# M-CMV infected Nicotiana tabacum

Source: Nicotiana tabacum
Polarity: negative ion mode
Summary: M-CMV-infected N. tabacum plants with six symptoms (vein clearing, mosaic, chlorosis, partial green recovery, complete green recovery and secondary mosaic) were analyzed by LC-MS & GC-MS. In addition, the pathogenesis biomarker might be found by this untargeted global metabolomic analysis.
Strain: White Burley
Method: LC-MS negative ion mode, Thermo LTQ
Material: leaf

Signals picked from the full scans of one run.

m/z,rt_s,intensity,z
522.5,273,2.4e3,-
405.2,273,1.5e3,-
627.4,273,1.2e3,-
519.4,274,5.8e3,1
555.4,274,1.2e3,-
523.3,274,4.8e3,1
447.3,274,1.5e3,1
349.3,274,1.1e3,-
483.3,275,2.9e3,-
715.2,275,1.9e3,-
965.3,275,3.7e3,1
453.3,275,2.9e3,-
350.7,275,1.4e3,-
436.5,275,1.2e3,-
250.3,276,2.8e3,-
305.1,276,2.5e3,1
385.1,276,1.7e3,-
437.3,276,1.5e3,-
563.5,276,1.3e3,-
258.9,276,9.3e2,-
603.1,276,8.8e2,-
341.3,276,4.6e3,1
307.3,276,3.5e3,-
477.4,276,1.4e3,-
415.3,276,1.4e3,-
753.3,276,1.2e3,-
342.2,276,1.1e3,-
287.1,276,1.1e3,-
461.3,276,1.0e3,-
564.4,276,1.0e3,-
732.5,276,9.7e2,-
619.4,276,9.3e2,-
811.0,276,9.2e2,-
539.5,277,4.5e3,1
310.2,277,2.7e3,-
372.4,277,1.6e3,-
691.2,277,1.6e3,1
789.4,277,1.4e3,-
408.8,277,1.3e3,1
212.1,277,1.1e3,-
